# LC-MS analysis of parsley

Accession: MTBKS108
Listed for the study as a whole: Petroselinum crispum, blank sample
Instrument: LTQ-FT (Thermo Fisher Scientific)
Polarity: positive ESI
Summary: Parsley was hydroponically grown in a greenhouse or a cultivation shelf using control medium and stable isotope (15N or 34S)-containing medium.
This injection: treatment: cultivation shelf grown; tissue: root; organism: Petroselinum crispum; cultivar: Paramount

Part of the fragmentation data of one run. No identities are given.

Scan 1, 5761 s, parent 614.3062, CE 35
270.0402 = 263 / 283.0210 = 185 / 287.2124 = 203 / 311.3209 = 204 / 355.3826 = 485 / 356.3707 = 693 / 357.2711 = 975 / 358.1588 = 618 / 359.2056 = 559 / 365.2968 = 153 / 367.3434 = 157 / 373.9965 = 216 / 375.2116 = 192 / 379.2975 = 211 / 469.3925 = 173 / 530.7974 = 163 / 539.0749 = 183 / 549.9020 = 280 / 551.3121 = 191 / 553.6517 = 166 / 555.4811 = 202 / 563.9645 = 174 / 567.6038 = 307 / 569.5603 = 240 / 582.6088 = 179 / 595.4439 = 1000 / 596.4080 = 692 / 597.3420 = 762

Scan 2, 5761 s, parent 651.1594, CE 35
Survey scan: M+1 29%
271.1859 = 1000 / 433.0967 = 70 / 475.0579 = 37 / 519.1876 = 498 / 565.1164 = 53 / 632.5746 = 111 / 633.5244 = 126

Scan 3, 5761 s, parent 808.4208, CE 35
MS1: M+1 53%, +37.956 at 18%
483.5709 = 118 / 499.1132 = 109 / 500.5823 = 303 / 501.4970 = 200 / 512.5969 = 101 / 540.5900 = 144 / 558.4713 = 276 / 568.5821 = 64 / 584.4365 = 98 / 586.4599 = 99 / 612.5987 = 539 / 630.6302 = 178 / 643.7126 = 92 / 646.3757 = 71 / 669.6052 = 78 / 671.8987 = 67 / 679.4711 = 69 / 687.4745 = 262 / 704.9422 = 66 / 707.5787 = 79 / 715.5731 = 222 / 733.5153 = 375 / 746.4603 = 234 / 747.6723 = 74 / 762.6485 = 77 / 772.6308 = 99 / 789.9232 = 188 / 790.5458 = 1000

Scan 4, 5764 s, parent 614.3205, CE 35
267.0858 = 127 / 267.8008 = 128 / 269.0343 = 202 / 349.2618 = 161 / 355.1352 = 242 / 356.1609 = 304 / 357.1593 = 672 / 358.0711 = 618 / 359.1362 = 485 / 391.2323 = 146 / 407.6813 = 118 / 415.3525 = 116 / 419.1541 = 131 / 471.3571 = 119 / 483.2939 = 165 / 521.2719 = 188 / 550.3710 = 269 / 553.1140 = 252 / 555.1133 = 199 / 564.6219 = 138 / 568.3260 = 167 / 569.5037 = 299 / 577.6300 = 140 / 581.2834 = 127 / 583.3945 = 131 / 595.4514 = 1000 / 596.5629 = 585 / 597.3685 = 261

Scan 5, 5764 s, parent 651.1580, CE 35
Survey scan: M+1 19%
271.0602 = 1000 / 433.1006 = 68 / 475.0310 = 34 / 519.2318 = 688 / 565.0615 = 45 / 590.9348 = 42 / 632.6584 = 94 / 633.5814 = 126

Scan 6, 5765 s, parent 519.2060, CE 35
271.1812 = 44 / 371.2527 = 1000 / 372.2742 = 45 / 487.2222 = 62 / 500.3981 = 47 / 501.4672 = 106

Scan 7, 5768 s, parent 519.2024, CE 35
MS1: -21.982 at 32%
271.1346 = 58 / 371.2489 = 1000 / 372.4036 = 55 / 501.4561 = 62

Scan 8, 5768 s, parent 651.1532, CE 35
271.1822 = 1000 / 433.1582 = 75 / 501.1658 = 31 / 519.1874 = 653 / 565.1252 = 74 / 591.5186 = 33 / 632.5417 = 131 / 633.4828 = 171

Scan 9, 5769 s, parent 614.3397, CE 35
223.2607 = 150 / 269.0728 = 206 / 270.9434 = 109 / 283.2282 = 304 / 355.0308 = 209 / 356.2277 = 180 / 357.0866 = 509 / 358.0873 = 557 / 359.1126 = 282 / 407.3232 = 158 / 477.4965 = 125 / 481.5041 = 116 / 483.4102 = 300 / 485.5234 = 141 / 493.0769 = 124 / 525.4493 = 114 / 549.0909 = 120 / 553.1899 = 121 / 564.1038 = 122 / 565.3575 = 131 / 567.5031 = 164 / 568.6011 = 216 / 572.2052 = 120 / 578.3994 = 122 / 583.3726 = 109 / 595.4673 = 1000 / 596.5716 = 680 / 597.3679 = 407

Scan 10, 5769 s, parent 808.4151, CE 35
414.3954 = 82 / 446.5386 = 89 / 496.6014 = 124 / 498.4174 = 80 / 499.3851 = 101 / 500.5616 = 215 / 501.4940 = 143 / 512.5099 = 93 / 540.5786 = 165 / 558.5292 = 506 / 566.5007 = 125 / 584.6003 = 174 / 601.1102 = 85 / 612.4756 = 448 / 630.5270 = 254 / 641.5997 = 87 / 646.4719 = 85 / 652.4318 = 78 / 669.4822 = 94 / 687.5496 = 226 / 715.4971 = 317 / 733.4441 = 310 / 744.7459 = 229 / 746.6995 = 283 / 762.3658 = 113 / 772.7349 = 111 / 789.9676 = 456 / 790.6678 = 1000

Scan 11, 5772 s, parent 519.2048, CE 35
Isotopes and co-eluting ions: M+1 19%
271.2260 = 37 / 371.2599 = 1000 / 372.2307 = 55 / 500.5309 = 54 / 501.3577 = 36

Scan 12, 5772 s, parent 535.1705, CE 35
253.1102 = 96 / 329.1792 = 81 / 347.4083 = 84 / 363.4086 = 86 / 367.1154 = 79 / 403.2795 = 82 / 407.3984 = 70 / 414.8132 = 80 / 445.5090 = 70 / 447.4146 = 68 / 450.1990 = 92 / 457.6771 = 76 / 458.8277 = 80 / 473.4293 = 144 / 474.5443 = 158 / 475.4467 = 292 / 476.6841 = 173 / 477.5394 = 190 / 488.3960 = 71 / 489.3316 = 155 / 490.4444 = 93 / 491.4519 = 121 / 499.2827 = 88 / 502.9670 = 146 / 505.4249 = 104 / 506.4135 = 103 / 516.4872 = 620 / 517.3320 = 1000

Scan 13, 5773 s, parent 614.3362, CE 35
267.1636 = 231 / 269.1111 = 171 / 271.1682 = 175 / 286.8902 = 187 / 355.2159 = 248 / 356.1337 = 383 / 357.1894 = 786 / 358.2428 = 354 / 359.1223 = 339 / 363.3790 = 141 / 373.4500 = 119 / 421.2267 = 124 / 425.3002 = 146 / 439.4084 = 140 / 497.2587 = 183 / 525.3984 = 160 / 539.4576 = 126 / 546.6413 = 149 / 547.2927 = 135 / 553.4289 = 167 / 554.5684 = 225 / 567.5065 = 349 / 568.6086 = 199 / 577.5276 = 194 / 581.2661 = 136 / 595.3563 = 1000 / 596.4476 = 910 / 597.4621 = 525

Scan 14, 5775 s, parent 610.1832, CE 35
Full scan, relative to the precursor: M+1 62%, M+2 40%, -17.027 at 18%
221.0511 = 34 / 267.1018 = 148 / 281.1763 = 94 / 355.1234 = 1000 / 370.9905 = 46 / 576.9735 = 37 / 591.4303 = 78 / 592.4747 = 44

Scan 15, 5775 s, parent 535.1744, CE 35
221.0858 = 87 / 253.2345 = 132 / 291.2191 = 84 / 307.2939 = 101 / 321.3041 = 96 / 327.3597 = 75 / 345.1797 = 84 / 347.2969 = 83 / 389.4208 = 121 / 401.4510 = 72 / 403.0703 = 107 / 419.3643 = 135 / 447.2580 = 164 / 449.2017 = 74 / 450.5020 = 82 / 473.3746 = 120 / 474.5507 = 133 / 475.3145 = 259 / 476.5836 = 333 / 477.4306 = 308 / 489.3945 = 253 / 490.3713 = 151 / 491.4272 = 276 / 502.3846 = 82 / 506.5292 = 114 / 516.3691 = 490 / 517.4182 = 1000 / 518.2231 = 110

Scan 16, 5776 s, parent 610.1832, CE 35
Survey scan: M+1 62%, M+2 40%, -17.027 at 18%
221.1281 = 58 / 267.0323 = 159 / 268.1054 = 32 / 281.1194 = 108 / 284.9617 = 31 / 355.1007 = 1000 / 356.0505 = 278 / 370.9960 = 43 / 592.5286 = 44 / 593.4533 = 41

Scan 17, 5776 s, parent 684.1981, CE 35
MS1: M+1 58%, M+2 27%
267.1827 = 90 / 321.1541 = 72 / 325.0934 = 127 / 341.0991 = 440 / 353.4160 = 65 / 355.1059 = 149 / 358.6601 = 98 / 413.1307 = 60 / 419.3858 = 64 / 429.0539 = 1000 / 430.1364 = 50 / 464.3806 = 49 / 495.2070 = 69 / 511.2869 = 88 / 512.3945 = 51 / 519.4396 = 45 / 539.3146 = 55 / 553.1523 = 86 / 567.1322 = 60 / 599.1902 = 45 / 609.3083 = 78 / 614.4159 = 74 / 623.8422 = 72 / 625.5616 = 73 / 639.5766 = 69 / 640.5714 = 99 / 665.5737 = 445 / 666.4441 = 249

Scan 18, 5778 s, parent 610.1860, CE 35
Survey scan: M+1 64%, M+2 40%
221.1312 = 55 / 267.0015 = 181 / 281.0953 = 98 / 285.0911 = 41 / 355.1033 = 1000 / 370.9840 = 52 / 415.0808 = 30 / 576.9923 = 38 / 591.4986 = 72 / 592.5898 = 35

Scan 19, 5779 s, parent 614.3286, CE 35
222.9995 = 130 / 269.1626 = 243 / 355.1230 = 133 / 356.1434 = 327 / 357.1040 = 716 / 358.1301 = 498 / 359.0422 = 626 / 383.1050 = 123 / 441.5076 = 187 / 453.4578 = 162 / 467.4958 = 160 / 486.1411 = 140 / 511.3524 = 180 / 521.8970 = 124 / 545.3504 = 169 / 553.4427 = 265 / 554.4236 = 187 / 555.3079 = 125 / 556.3718 = 121 / 565.4415 = 138 / 567.5824 = 339 / 568.5209 = 186 / 569.4092 = 209 / 578.4469 = 209 / 585.5720 = 176 / 595.6390 = 1000 / 596.7287 = 921 / 597.6419 = 340

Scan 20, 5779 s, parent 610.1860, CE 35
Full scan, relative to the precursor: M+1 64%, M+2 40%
221.0899 = 56 / 267.0033 = 163 / 268.0203 = 48 / 281.0968 = 95 / 355.0715 = 1000 / 356.1084 = 349 / 371.0368 = 68 / 576.9673 = 32 / 592.5192 = 38 / 593.5065 = 49

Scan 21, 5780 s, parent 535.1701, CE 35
252.9651 = 115 / 328.2589 = 170 / 345.0315 = 93 / 349.3897 = 109 / 377.0936 = 92 / 391.2623 = 106 / 407.3843 = 98 / 413.2767 = 123 / 419.2803 = 137 / 435.3432 = 152 / 447.3599 = 253 / 457.7108 = 110 / 461.4930 = 184 / 471.5224 = 152 / 473.4368 = 137 / 475.4524 = 357 / 476.5485 = 247 / 477.4332 = 339 / 484.8359 = 87 / 489.4432 = 165 / 490.3178 = 122 / 491.4002 = 285 / 499.2680 = 152 / 505.5640 = 131 / 506.5669 = 110 / 516.4764 = 795 / 517.4321 = 1000 / 519.4312 = 110

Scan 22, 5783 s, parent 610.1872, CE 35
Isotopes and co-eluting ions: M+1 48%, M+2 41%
221.1638 = 56 / 267.0351 = 196 / 281.0836 = 95 / 284.9588 = 39 / 355.1684 = 1000 / 371.0577 = 44 / 549.3594 = 43 / 591.4224 = 73 / 592.4815 = 44

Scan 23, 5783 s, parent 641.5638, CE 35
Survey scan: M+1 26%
356.1541 = 69 / 392.2867 = 69 / 409.1768 = 135 / 432.6691 = 73 / 433.4185 = 69 / 453.1555 = 93 / 461.4052 = 94 / 467.3354 = 92 / 469.4071 = 97 / 470.4387 = 81 / 479.4247 = 121 / 527.1963 = 117 / 531.4474 = 81 / 541.2632 = 75 / 543.5264 = 74 / 580.7132 = 85 / 581.4907 = 173 / 582.5757 = 112 / 583.4932 = 163 / 593.4820 = 75 / 594.4344 = 83 / 599.6481 = 97 / 601.8200 = 101 / 611.6933 = 93 / 624.6157 = 332 / 625.5212 = 1000 / 626.6580 = 119 / 628.3271 = 163

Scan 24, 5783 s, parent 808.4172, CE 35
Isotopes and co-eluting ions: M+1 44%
414.4726 = 87 / 446.4489 = 81 / 483.4272 = 92 / 500.2830 = 295 / 501.5581 = 113 / 540.4857 = 115 / 558.5109 = 454 / 560.4369 = 136 / 566.5612 = 120 / 568.4727 = 163 / 584.5234 = 182 / 586.6065 = 117 / 612.5842 = 400 / 630.6033 = 179 / 652.4894 = 103 / 661.3913 = 110 / 669.4974 = 108 / 671.5806 = 97 / 687.5818 = 440 / 705.5579 = 152 / 715.4946 = 378 / 733.4653 = 354 / 744.6628 = 187 / 746.5756 = 196 / 762.6750 = 110 / 772.4736 = 202 / 789.9876 = 383 / 790.6473 = 1000

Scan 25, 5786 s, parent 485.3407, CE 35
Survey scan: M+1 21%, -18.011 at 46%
205.1635 = 103 / 221.0923 = 110 / 231.2592 = 114 / 241.2468 = 116 / 243.0031 = 105 / 245.1223 = 107 / 247.0410 = 117 / 259.2009 = 139 / 273.2465 = 111 / 301.2269 = 115 / 317.2980 = 131 / 331.3126 = 165 / 341.3421 = 150 / 343.2935 = 222 / 355.2841 = 125 / 357.3753 = 291 / 359.3633 = 524 / 369.2515 = 162 / 373.3305 = 203 / 385.2516 = 100 / 387.2161 = 393 / 401.3599 = 172 / 415.3590 = 110 / 429.3282 = 119 / 439.4669 = 138 / 453.2635 = 287 / 457.4828 = 479 / 467.4238 = 1000

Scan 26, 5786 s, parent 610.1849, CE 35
221.0907 = 48 / 267.0471 = 144 / 281.1487 = 78 / 355.0908 = 1000 / 356.1134 = 253 / 370.9943 = 53 / 592.5933 = 47 / 593.5936 = 34

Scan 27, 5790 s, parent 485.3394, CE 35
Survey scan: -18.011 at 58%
249.0901 = 102 / 259.1758 = 123 / 261.2455 = 112 / 271.2028 = 112 / 275.1814 = 124 / 283.2577 = 106 / 293.2759 = 98 / 317.2165 = 104 / 329.3884 = 156 / 331.3033 = 168 / 341.3925 = 114 / 343.2534 = 216 / 345.3466 = 174 / 357.3093 = 251 / 359.3745 = 307 / 369.3912 = 171 / 373.3142 = 179 / 383.2789 = 116 / 386.3590 = 162 / 387.3995 = 394 / 401.2998 = 129 / 425.3933 = 113 / 429.4151 = 267 / 439.3349 = 145 / 443.5392 = 146 / 453.2848 = 256 / 457.4352 = 576 / 467.4945 = 1000

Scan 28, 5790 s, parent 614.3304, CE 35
221.1849 = 117 / 267.2379 = 104 / 283.1089 = 159 / 284.2662 = 208 / 286.2602 = 183 / 355.1329 = 260 / 356.2720 = 336 / 357.0921 = 582 / 358.1647 = 469 / 359.1649 = 337 / 374.1882 = 109 / 395.1810 = 110 / 399.4506 = 139 / 423.1753 = 123 / 425.0938 = 135 / 485.5333 = 149 / 530.4419 = 116 / 539.2941 = 232 / 545.4700 = 191 / 553.7568 = 316 / 567.5618 = 300 / 568.5097 = 175 / 569.6265 = 198 / 578.7582 = 149 / 580.8719 = 131 / 595.5526 = 1000 / 596.6419 = 645 / 597.4316 = 615

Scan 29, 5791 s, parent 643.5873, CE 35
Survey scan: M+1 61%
314.3812 = 78 / 329.1290 = 89 / 389.4092 = 86 / 390.3395 = 77 / 409.0337 = 97 / 433.4525 = 97 / 439.1721 = 85 / 505.2097 = 76 / 513.2977 = 119 / 515.5087 = 86 / 525.2353 = 87 / 541.4822 = 95 / 545.5527 = 111 / 555.3963 = 133 / 571.3702 = 163 / 581.6456 = 111 / 583.5145 = 192 / 585.5822 = 96 / 596.6498 = 94 / 599.5217 = 98 / 600.3553 = 102 / 612.4040 = 76 / 615.4403 = 105 / 624.6971 = 442 / 625.6387 = 1000 / 626.5792 = 343 / 628.0444 = 138 / 629.3828 = 128

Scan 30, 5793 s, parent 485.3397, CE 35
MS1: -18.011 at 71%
217.2574 = 93 / 219.1732 = 102 / 245.2955 = 94 / 246.8667 = 103 / 259.2446 = 103 / 275.0992 = 92 / 301.3112 = 85 / 327.2753 = 104 / 331.1595 = 117 / 339.3350 = 110 / 343.2100 = 149 / 345.1032 = 132 / 355.3893 = 98 / 357.1894 = 173 / 359.3295 = 362 / 369.3443 = 130 / 373.2469 = 139 / 383.4386 = 88 / 386.3266 = 175 / 387.2670 = 352 / 425.5003 = 132 / 429.4981 = 205 / 439.5037 = 241 / 443.4678 = 106 / 453.2387 = 356 / 457.4492 = 570 / 466.4110 = 110 / 467.3873 = 1000

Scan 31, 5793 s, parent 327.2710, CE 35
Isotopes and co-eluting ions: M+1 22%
97.0245 = 33 / 111.0455 = 30 / 128.9862 = 56 / 143.0667 = 53 / 155.0608 = 38 / 198.1035 = 39 / 199.1039 = 96 / 200.0762 = 51 / 213.1619 = 57 / 214.0759 = 53 / 227.0923 = 59 / 228.1870 = 54 / 229.2516 = 32 / 241.1994 = 39 / 249.1726 = 51 / 250.2061 = 48 / 268.2209 = 44 / 282.3232 = 55 / 285.2668 = 64 / 286.2178 = 63 / 300.3737 = 54 / 309.3213 = 520 / 310.3022 = 1000

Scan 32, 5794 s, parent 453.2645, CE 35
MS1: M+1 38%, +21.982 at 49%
187.0653 = 30 / 211.2360 = 54 / 243.0513 = 675 / 255.1294 = 30 / 257.0819 = 141 / 263.1534 = 85 / 311.2012 = 39 / 313.2854 = 34 / 393.3134 = 65 / 403.3149 = 50 / 407.3591 = 31 / 417.3486 = 42 / 420.4110 = 82 / 421.3600 = 432 / 434.5038 = 149 / 435.3328 = 1000

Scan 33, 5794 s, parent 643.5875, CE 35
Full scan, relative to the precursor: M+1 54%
253.1077 = 114 / 319.1339 = 102 / 327.3235 = 95 / 353.2846 = 102 / 369.3729 = 116 / 392.3061 = 135 / 408.3500 = 139 / 409.9382 = 105 / 415.1999 = 134 / 418.3479 = 117 / 429.2825 = 123 / 433.1010 = 139 / 439.1806 = 122 / 466.4918 = 148 / 511.3899 = 102 / 513.4429 = 114 / 527.8516 = 97 / 530.6810 = 103 / 531.5801 = 130 / 543.1708 = 97 / 585.5099 = 143 / 597.0036 = 126 / 597.6606 = 105 / 613.3594 = 154 / 624.7081 = 472 / 625.5513 = 1000 / 626.6351 = 140 / 628.4719 = 180

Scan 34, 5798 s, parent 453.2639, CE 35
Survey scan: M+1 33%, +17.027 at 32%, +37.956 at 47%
187.1710 = 31 / 211.1671 = 57 / 243.0566 = 684 / 253.1776 = 30 / 255.2024 = 31 / 257.1534 = 153 / 263.2819 = 80 / 365.3245 = 35 / 393.2805 = 67 / 403.3693 = 43 / 407.3277 = 51 / 417.4661 = 44 / 421.3762 = 420 / 435.3649 = 1000

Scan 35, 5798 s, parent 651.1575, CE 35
271.1453 = 1000 / 433.1804 = 47 / 475.2049 = 54 / 515.4733 = 30 / 519.1359 = 595 / 565.2039 = 56 / 632.5866 = 185 / 633.5445 = 130

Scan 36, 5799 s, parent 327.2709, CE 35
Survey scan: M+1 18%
94.9796 = 36 / 97.0326 = 42 / 111.0757 = 41 / 128.9853 = 80 / 142.9830 = 48 / 154.9183 = 75 / 169.1133 = 35 / 185.1721 = 37 / 198.0673 = 66 / 199.0398 = 133 / 200.0531 = 51 / 213.2577 = 81 / 214.0724 = 45 / 227.1219 = 91 / 228.1702 = 66 / 241.2376 = 38 / 249.1672 = 88 / 250.2014 = 66 / 267.1657 = 43 / 268.2730 = 54 / 281.2950 = 64 / 282.3213 = 42 / 284.2328 = 67 / 285.2267 = 112 / 286.2321 = 42 / 291.2488 = 57 / 309.2498 = 1000 / 310.2514 = 949

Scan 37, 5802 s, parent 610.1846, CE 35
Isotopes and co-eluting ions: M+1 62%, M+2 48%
221.0923 = 41 / 266.9902 = 172 / 281.0416 = 102 / 284.9926 = 35 / 355.1859 = 1000 / 370.9256 = 40 / 591.4545 = 46 / 592.5490 = 37

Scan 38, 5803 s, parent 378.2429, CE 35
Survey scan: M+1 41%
160.0526 = 48 / 172.0792 = 60 / 174.1439 = 224 / 186.1925 = 47 / 188.0946 = 112 / 196.0858 = 44 / 198.0710 = 191 / 200.1404 = 42 / 224.1953 = 113 / 230.2364 = 36 / 238.2228 = 98 / 240.0758 = 59 / 254.2217 = 129 / 266.1266 = 235 / 268.2416 = 94 / 270.2520 = 52 / 272.1925 = 900 / 278.1340 = 1000 / 279.1906 = 175 / 280.1340 = 654 / 281.1771 = 31 / 292.2064 = 61 / 294.1743 = 294 / 308.2925 = 66 / 359.2622 = 65 / 360.3206 = 59

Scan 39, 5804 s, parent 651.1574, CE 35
271.1170 = 1000 / 433.1422 = 62 / 475.2313 = 39 / 519.2801 = 570 / 537.2657 = 30 / 565.3969 = 45 / 615.3770 = 31 / 632.5974 = 155 / 633.5963 = 93

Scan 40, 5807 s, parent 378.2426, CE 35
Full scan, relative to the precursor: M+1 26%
160.0829 = 57 / 172.1511 = 64 / 173.0459 = 32 / 174.0619 = 318 / 186.1342 = 60 / 188.1444 = 156 / 196.0524 = 56 / 198.1251 = 228 / 200.2301 = 47 / 202.1646 = 38 / 224.0726 = 128 / 238.0511 = 82 / 240.1886 = 68 / 252.1270 = 36 / 254.1329 = 148 / 265.1516 = 40 / 266.1148 = 300 / 268.2010 = 94 / 270.2982 = 65 / 272.2045 = 909 / 278.1850 = 1000 / 279.1453 = 179 / 280.1925 = 681 / 292.2751 = 63 / 294.3040 = 305 / 308.3541 = 47 / 360.3999 = 39

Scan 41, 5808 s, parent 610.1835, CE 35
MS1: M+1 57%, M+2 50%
221.1571 = 61 / 267.0705 = 186 / 281.0645 = 84 / 355.1140 = 1000 / 371.1129 = 55 / 591.4372 = 54

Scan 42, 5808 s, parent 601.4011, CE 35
221.1431 = 42 / 258.1823 = 31 / 325.2570 = 43 / 326.1530 = 57 / 327.3705 = 34 / 338.3589 = 30 / 343.2983 = 845 / 355.3979 = 192 / 380.3035 = 57 / 390.3774 = 35 / 415.2138 = 841 / 416.3204 = 160 / 467.7507 = 30 / 471.4434 = 44 / 483.4421 = 90 / 484.3723 = 40 / 498.4617 = 38 / 527.3199 = 40 / 538.4825 = 41 / 543.4107 = 50 / 548.4912 = 41 / 555.3575 = 49 / 564.8484 = 35 / 565.5351 = 60 / 566.5504 = 51 / 582.7183 = 311 / 583.4816 = 1000 / 584.4018 = 43

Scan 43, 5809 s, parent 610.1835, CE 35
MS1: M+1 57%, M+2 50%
221.1482 = 54 / 267.0353 = 169 / 268.0074 = 36 / 281.1679 = 101 / 355.1236 = 1000 / 356.0991 = 249 / 370.9785 = 53 / 592.5668 = 39

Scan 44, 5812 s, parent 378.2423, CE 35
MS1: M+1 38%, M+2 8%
160.0654 = 33 / 172.0369 = 75 / 174.1816 = 250 / 185.9844 = 69 / 188.1641 = 143 / 196.1822 = 60 / 198.1218 = 179 / 200.0706 = 42 / 202.1769 = 70 / 224.1168 = 109 / 230.0775 = 32 / 238.2205 = 96 / 240.0273 = 111 / 254.2236 = 137 / 266.0414 = 260 / 268.1733 = 104 / 270.2787 = 50 / 272.2142 = 862 / 278.1306 = 1000 / 279.1888 = 128 / 280.1390 = 713 / 292.2304 = 42 / 294.1833 = 324 / 308.2979 = 48 / 319.2279 = 31 / 359.3336 = 32 / 360.2948 = 30

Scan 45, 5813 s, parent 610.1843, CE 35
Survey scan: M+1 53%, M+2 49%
221.1663 = 62 / 267.0196 = 168 / 281.1831 = 79 / 355.0667 = 1000 / 370.9668 = 41 / 591.3840 = 39

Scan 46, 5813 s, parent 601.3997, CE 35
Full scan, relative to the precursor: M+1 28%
326.1844 = 34 / 343.2692 = 466 / 355.3252 = 98 / 415.2623 = 614 / 416.3555 = 101 / 471.3573 = 62 / 481.5709 = 30 / 483.4235 = 67 / 485.5297 = 30 / 548.4406 = 62 / 555.4384 = 38 / 565.5411 = 57 / 566.5062 = 62 / 582.7112 = 155 / 583.4922 = 1000

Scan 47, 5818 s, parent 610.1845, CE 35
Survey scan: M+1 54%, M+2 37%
221.0392 = 48 / 266.9988 = 147 / 281.0868 = 77 / 355.1213 = 1000 / 356.1163 = 218 / 371.0176 = 44

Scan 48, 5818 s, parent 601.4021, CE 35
343.3000 = 141 / 355.4048 = 45 / 415.3293 = 242 / 416.3752 = 34 / 483.3660 = 111 / 548.5457 = 88 / 565.5880 = 70 / 566.5981 = 76 / 583.4800 = 1000

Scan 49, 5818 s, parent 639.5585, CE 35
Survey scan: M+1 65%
205.0669 = 83 / 219.1697 = 63 / 247.0989 = 50 / 249.1605 = 48 / 272.9276 = 46 / 345.2756 = 46 / 369.3082 = 161 / 371.3574 = 133 / 373.2154 = 66 / 386.7323 = 74 / 387.3495 = 318 / 388.7376 = 129 / 389.4354 = 1000 / 391.2361 = 52 / 404.9927 = 50 / 406.8491 = 666 / 447.2465 = 47 / 467.2052 = 49 / 535.4130 = 48 / 565.4290 = 74 / 579.5322 = 78 / 581.6971 = 59 / 592.7491 = 46 / 607.2978 = 86 / 611.5028 = 218 / 620.8480 = 313 / 621.6134 = 820 / 622.4493 = 77

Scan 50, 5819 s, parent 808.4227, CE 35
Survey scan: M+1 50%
483.5395 = 139 / 499.5455 = 76 / 500.4450 = 258 / 501.4740 = 191 / 517.3522 = 80 / 540.5085 = 126 / 558.3116 = 323 / 560.5699 = 110 / 566.5764 = 75 / 568.7329 = 94 / 584.5834 = 97 / 594.1832 = 75 / 602.5778 = 64 / 612.5222 = 450 / 630.4717 = 175 / 669.4836 = 90 / 670.6492 = 57 / 671.5980 = 81 / 687.6079 = 272 / 705.5529 = 73 / 715.4633 = 239 / 733.5351 = 361 / 744.6744 = 72 / 746.6752 = 205 / 762.6618 = 64 / 772.5020 = 125 / 789.5061 = 84 / 790.5264 = 1000

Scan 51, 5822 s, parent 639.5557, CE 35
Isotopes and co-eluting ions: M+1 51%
186.9813 = 47 / 204.9988 = 77 / 219.0765 = 96 / 303.2792 = 50 / 319.3015 = 59 / 359.3774 = 49 / 369.3493 = 129 / 371.2917 = 169 / 387.2605 = 414 / 389.3116 = 1000 / 405.1018 = 76 / 406.4053 = 68 / 407.0483 = 643 / 423.4496 = 67 / 430.0708 = 95 / 451.1826 = 85 / 465.3549 = 51 / 557.4720 = 53 / 579.5048 = 112 / 593.0838 = 73 / 602.3486 = 50 / 603.4664 = 55 / 604.2115 = 56 / 607.4442 = 104 / 611.7064 = 179 / 620.9326 = 292 / 621.5751 = 659 / 622.6492 = 91
